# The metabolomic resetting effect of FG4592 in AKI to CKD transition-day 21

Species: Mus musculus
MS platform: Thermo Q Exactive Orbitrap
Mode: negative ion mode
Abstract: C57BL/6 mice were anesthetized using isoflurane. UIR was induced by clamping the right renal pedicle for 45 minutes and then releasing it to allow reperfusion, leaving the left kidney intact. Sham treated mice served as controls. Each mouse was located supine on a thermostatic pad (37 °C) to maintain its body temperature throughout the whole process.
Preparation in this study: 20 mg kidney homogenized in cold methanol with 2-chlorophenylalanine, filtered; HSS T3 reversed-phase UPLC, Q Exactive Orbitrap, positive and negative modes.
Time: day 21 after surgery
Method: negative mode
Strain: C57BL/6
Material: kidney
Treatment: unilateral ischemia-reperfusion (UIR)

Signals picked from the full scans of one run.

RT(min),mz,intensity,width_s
12.37,120.019,4.2e4,4
12.37,169.015,4.0e4,26
12.37,208.082,3.3e4,12
12.37,163.024,3.2e4,10
12.37,295.228,2.7e4,5
12.39,398.266,1.2e5,4
12.39,552.368,9.6e4,46
12.39,297.047,5.3e4,3
12.39,122.031,4.3e4,30
12.39,153.066,3.3e4,27
12.39,150.049,3.0e4,6
12.40,267.114,1.5e5,4
12.40,614.348,8.4e4,17
12.40,149.988,5.9e4,12
12.40,424.078,5.6e4,39
12.40,145.086,3.4e4,8
12.41,590.348,1.8e5,22
12.41,167.836,1.6e5,53
12.41,526.352,8.9e4,62
12.41,125.899,7.0e4,12
12.41,128.958,5.4e4,20
12.41,148.905,4.8e4,33
12.41,458.288,4.8e4,6
12.41,277.181,4.5e4,4
12.41,180.059,3.6e4,8
12.41,184.097,2.9e4,10
12.42,202.965,1.3e5,50
12.42,431.193,1.0e5,35
12.42,397.219,3.2e4,9
12.44,333.208,3.1e5,7
12.44,483.320,2.6e5,5
12.44,396.203,8.7e4,4
12.44,166.993,4.5e4,22
12.44,153.055,4.1e4,38
12.44,615.351,3.7e4,9
12.44,256.846,3.2e4,16
12.47,122.023,4.3e5,98
12.47,305.082,2.4e5,5
12.47,216.853,7.3e4,40
12.47,200.949,5.2e4,33
12.47,143.927,3.5e4,16
12.49,484.304,4.1e5,6
12.49,215.051,2.1e5,6
12.49,195.138,1.9e5,9
12.49,241.181,8.3e4,17
12.49,238.913,7.7e4,79
12.49,134.888,6.2e4,53
12.49,143.053,3.7e4,16
12.51,102.026,8.6e4,174
12.51,524.300,3.6e4,8
12.54,305.226,4.2e5,6
12.54,338.983,2.9e5,6
12.54,249.150,1.6e5,10
12.54,500.058,9.6e4,45
12.54,118.931,5.0e4,65
12.54,178.843,3.8e4,38
12.57,118.050,5.0e5,48
12.57,473.039,1.1e5,43
12.57,205.086,7.9e4,9
12.57,223.082,6.5e4,74
12.57,536.210,6.3e4,19
12.57,501.058,5.8e4,33
12.57,553.372,3.6e4,27
12.57,422.223,3.6e4,21
12.57,116.932,3.5e4,27
12.57,213.087,2.8e4,11
12.59,197.807,1.5e5,26
12.59,118.964,7.1e4,35
12.59,504.272,5.6e4,13
12.59,570.378,5.2e4,40
12.59,199.035,4.1e4,25
12.59,172.061,4.1e4,44
12.59,179.045,3.2e4,12
12.59,195.999,3.1e4,21
12.59,857.676,2.8e4,12
12.59,124.050,2.7e4,10
12.61,96.008,2.4e5,156
12.61,126.030,1.7e5,495
12.61,195.810,1.2e5,27
12.61,145.922,8.1e4,23
12.61,149.988,4.9e4,5
12.61,134.035,4.5e4,40
12.61,123.019,4.5e4,20
12.61,174.055,3.8e4,33
12.61,145.097,3.7e4,20
12.61,133.922,3.7e4,28
12.61,817.581,3.6e4,15
12.61,351.103,3.6e4,6
12.61,199.097,3.6e4,10
12.61,150.039,3.2e4,7
12.63,267.114,4.8e5,5
12.63,166.050,4.2e5,5
12.63,153.867,1.7e5,27
12.63,407.248,1.3e5,27
12.63,199.804,8.5e4,27
12.63,412.207,8.3e4,6
12.63,155.045,7.3e4,129
12.63,167.034,6.8e4,18
12.63,577.050,6.4e4,20
12.63,544.103,6.1e4,24
12.63,533.006,6.0e4,23
12.63,424.238,5.9e4,34
12.63,115.943,5.7e4,30
12.63,576.054,5.2e4,18
12.63,138.959,4.8e4,27
12.63,671.467,3.9e4,25
12.65,132.867,2.6e5,50
12.65,134.864,1.6e5,9
12.65,163.907,1.1e5,9
12.65,155.864,1.1e5,30
12.65,482.047,5.9e4,13
12.65,518.084,5.4e4,10
12.65,189.041,4.8e4,39
12.65,602.072,4.1e4,28
12.65,525.095,3.7e4,20
12.67,137.023,3.2e5,138
12.67,125.899,6.9e4,29
12.67,452.091,5.2e4,4
12.67,425.072,5.2e4,4
12.67,165.905,5.0e4,4
12.67,165.030,4.6e4,111
12.67,441.103,4.4e4,12
12.68,142.923,3.5e5,50
12.68,438.290,8.2e4,24
12.68,124.998,5.2e4,46
12.68,119.024,4.5e4,74
12.68,112.039,4.1e4,32
12.68,97.930,3.5e4,5
12.69,297.048,3.7e5,4
12.69,512.337,9.0e4,15
12.69,149.987,7.0e4,39
12.69,216.013,6.3e4,59
12.69,139.002,5.6e4,122
12.69,152.045,3.8e4,12
12.69,162.030,3.5e4,6
12.69,148.039,3.4e4,16
12.71,125.899,7.0e4,20
12.71,212.999,6.2e4,98
12.71,267.073,4.4e4,14
12.71,161.023,4.0e4,9
12.71,801.549,3.8e4,7
12.74,419.052,5.2e4,30
12.74,305.249,4.0e4,24
12.74,180.059,3.8e4,10
12.76,550.353,1.2e5,16
12.76,241.217,8.3e4,21
12.76,558.326,6.5e4,20
12.76,169.061,4.7e4,23
12.79,313.239,1.7e5,11
12.79,540.366,1.3e5,17
12.79,135.084,6.8e4,15
12.79,124.014,6.5e4,95
12.81,530.303,3.9e5,17
12.81,608.320,3.3e5,18
12.81,191.034,2.6e5,716
12.81,285.078,2.2e5,431
12.81,104.034,2.1e5,275
12.81,284.224,2.1e5,6
12.81,277.181,1.9e5,9
12.81,113.023,1.8e5,521
12.81,92.672,1.1e5,15
12.81,598.374,8.2e4,11
12.81,135.049,7.5e4,18
12.81,305.097,6.3e4,39
12.81,409.236,6.0e4,15
12.81,158.045,6.0e4,28
12.81,598.290,5.6e4,11
12.81,161.935,5.0e4,32
12.84,557.322,2.0e5,20
12.84,612.262,1.8e5,18
12.84,505.258,6.9e4,11
12.84,128.958,5.7e4,11
12.84,429.175,5.4e4,12
12.87,533.371,3.0e5,5
12.87,124.003,1.7e5,99
12.87,275.169,1.5e5,6
12.87,300.255,1.1e5,6
12.87,481.258,1.1e5,9
12.87,676.310,1.1e5,5
12.87,149.023,6.4e4,348
12.87,110.034,6.2e4,26
12.87,167.045,5.0e4,91
12.87,387.115,5.0e4,37
12.87,237.061,4.9e4,18
12.87,101.932,4.7e4,37
12.87,165.066,4.5e4,12
12.87,142.926,4.1e4,26
12.87,831.596,2.7e4,21
12.89,118.050,5.0e5,77
12.89,243.196,1.5e5,20
12.89,447.167,1.4e5,6
12.89,560.381,6.7e4,14
12.89,174.955,6.2e4,21
12.92,118.014,6.6e4,23
12.92,375.256,4.9e4,14
12.92,145.998,4.1e4,20
12.94,191.107,4.1e5,6
12.94,160.934,3.3e5,45
12.94,329.092,7.9e4,6
12.94,446.969,7.7e4,28
12.94,147.019,4.8e4,17
12.94,369.242,4.8e4,18
12.97,616.363,7.3e4,14
12.97,157.900,5.4e4,32
12.97,150.038,3.9e4,8
12.99,100.932,3.5e5,59
12.99,405.232,1.7e5,89
12.99,379.279,9.1e4,28
12.99,139.050,6.9e4,18
12.99,518.084,6.2e4,12
12.99,178.086,5.5e4,8
12.99,154.946,5.3e4,17
12.99,564.241,4.9e4,8
12.99,304.237,3.7e4,15
13.02,663.486,1.1e5,12
13.02,544.103,5.7e4,15
13.02,195.905,5.3e4,20
13.02,148.905,4.2e4,19
13.02,109.005,2.8e4,11
13.04,311.223,1.2e5,29
13.04,482.047,6.2e4,48
13.04,199.035,4.9e4,23
13.07,458.238,4.8e5,6
13.07,515.124,1.2e5,26
13.07,197.807,8.4e4,26
13.07,166.025,4.9e4,11
13.07,189.041,4.5e4,18
13.10,570.285,3.0e5,9
13.10,303.233,1.9e5,66
13.10,255.197,1.0e5,9
13.10,323.260,8.5e4,12
13.10,149.987,8.0e4,11
13.10,211.061,7.6e4,14
13.12,438.299,2.0e5,20
13.12,267.197,9.4e4,6
13.12,370.279,9.3e4,21
13.12,216.853,8.4e4,23
13.12,293.213,6.2e4,9
13.12,185.081,5.3e4,18
13.12,139.002,5.2e4,19
13.15,621.306,5.7e5,5
13.15,546.285,3.0e5,6
13.15,437.276,2.5e5,19
13.15,584.358,1.1e5,9
13.15,342.248,8.0e4,8
13.15,529.316,6.6e4,8
13.15,401.291,6.5e4,22
13.15,165.066,5.7e4,14
13.15,857.677,5.1e4,26
13.17,379.260,2.1e5,14
13.17,159.029,1.1e5,34
13.17,159.938,8.2e4,36
13.17,114.018,8.0e4,33
13.17,746.555,6.3e4,16
13.17,457.025,2.8e4,14
13.20,607.200,3.8e5,9
13.20,286.185,2.1e5,9
13.20,396.225,1.9e5,16
13.20,94.809,9.8e4,17
13.20,554.338,9.5e4,33
13.20,504.311,8.1e4,12
13.20,359.225,7.7e4,12
13.20,439.303,7.6e4,9
13.20,876.577,7.0e4,12
13.20,178.086,5.8e4,6
13.20,275.151,3.1e4,16
13.22,379.202,9.4e4,19
13.22,423.243,9.2e4,13
13.22,527.319,8.3e4,33
13.22,418.246,6.9e4,16
13.22,564.241,5.6e4,14
13.25,434.238,4.9e5,8
13.25,459.203,4.2e5,6
13.25,458.240,2.9e5,6
13.25,300.255,1.5e5,5
13.25,863.601,7.2e4,11
13.25,329.234,6.1e4,17
13.25,299.260,5.8e4,11
13.28,382.234,4.7e5,20
13.28,379.215,3.2e5,17
13.28,335.235,2.1e5,20
13.28,485.093,1.3e5,9
13.28,110.023,9.1e4,485
13.30,287.045,2.3e5,69
13.30,243.197,2.1e5,8
13.30,642.364,1.5e5,23
13.30,433.237,1.2e5,16
13.30,812.583,5.6e4,16
13.30,94.979,5.3e4,37
13.33,422.080,4.5e5,13
13.33,269.213,3.8e5,8
13.33,395.061,3.8e5,10
13.33,466.124,2.3e5,49
13.33,210.077,1.7e5,13
13.33,154.946,6.5e4,6
13.33,134.864,6.4e4,14
13.33,111.007,6.2e4,10
13.33,128.958,6.0e4,14
13.33,116.072,3.4e4,17
13.36,121.028,4.3e5,107
13.36,277.181,4.0e5,11
13.36,342.265,3.2e5,6
13.36,313.239,3.2e5,6
13.36,140.985,2.5e5,124
13.36,118.925,1.7e5,34
13.36,543.106,1.3e5,25
13.36,118.040,7.5e4,10
13.36,120.895,6.9e4,17
13.36,110.034,6.4e4,40
13.38,142.923,5.0e5,10
13.38,126.018,4.3e5,140
13.38,499.072,3.2e5,20
13.38,437.290,2.8e5,9
13.38,161.913,2.3e5,120
13.38,134.888,1.6e5,15
13.38,647.321,1.5e5,10
13.38,441.103,1.4e5,14
13.38,329.092,1.1e5,10
13.38,393.018,8.5e4,20
13.38,512.336,7.3e4,11
13.38,200.949,6.6e4,8
13.38,367.264,6.4e4,12
13.38,109.004,4.7e4,13
13.41,459.291,5.9e5,17
13.41,465.128,5.3e5,54
13.41,427.201,5.0e5,11
13.41,112.998,3.8e5,76
13.41,287.166,3.6e5,8
13.41,455.192,2.9e5,12
13.41,138.889,2.7e5,17
13.41,506.325,2.4e5,11
13.41,113.925,2.0e5,19
13.41,153.029,1.5e5,229
13.41,117.918,1.3e5,17
13.41,585.353,1.3e5,26
13.41,556.319,1.3e5,9
13.41,455.028,1.2e5,22
13.41,634.335,1.1e5,6
13.41,152.885,8.9e4,14
13.41,666.538,8.3e4,9
13.41,124.014,7.2e4,22
13.41,164.067,4.6e4,14
13.43,667.535,3.9e5,11
13.43,132.922,3.9e5,20
13.43,533.290,3.1e5,6
13.43,144.065,2.9e5,443
13.43,369.241,2.6e5,14
13.43,85.998,2.0e5,15
13.43,92.673,1.8e5,29
13.43,134.899,1.8e5,14
13.43,202.965,1.7e5,15
13.43,126.904,1.5e5,11
13.43,178.843,1.4e5,11
13.43,143.921,1.3e5,42
13.43,164.009,1.3e5,47
13.43,817.581,8.7e4,28
13.46,336.255,5.4e5,6
13.46,142.923,5.1e5,35
13.46,616.363,3.1e5,12
13.46,114.933,3.0e5,65
13.46,139.928,2.7e5,45
13.46,93.008,2.6e5,52
13.46,575.053,1.6e5,14
13.46,109.932,1.5e5,17
13.46,145.922,1.4e5,15
13.46,233.155,1.1e5,14
13.46,269.034,1.0e5,28
13.46,101.932,8.5e4,11
13.48,116.919,5.4e5,15
13.48,315.254,3.7e5,6
13.48,508.342,3.5e5,17
13.48,466.296,3.3e5,6
13.48,94.003,3.2e5,76
13.48,525.115,2.4e5,37
13.48,394.263,2.0e5,25
13.48,636.351,1.9e5,17
13.48,747.567,1.6e5,89
13.48,200.029,1.5e5,117
13.48,739.396,1.4e5,11
13.48,445.191,1.2e5,12
13.48,331.268,1.1e5,26
13.48,274.094,9.7e4,20
13.48,784.506,9.3e4,48
13.48,475.199,9.3e4,11
13.48,342.248,6.9e4,14
13.48,467.126,3.4e4,7
13.51,211.133,5.7e5,4
13.51,303.200,3.1e5,8
13.51,558.334,2.6e5,20
13.51,145.998,7.2e4,20
13.51,181.067,3.7e4,31
13.51,252.956,3.5e4,6
13.53,542.105,3.8e5,25
13.53,293.213,2.3e5,12
13.53,571.371,1.5e5,17
13.53,586.329,1.5e5,22
13.53,353.213,1.1e5,12
13.53,540.077,1.0e5,40
13.53,794.507,6.5e4,17
13.53,191.055,6.1e4,14
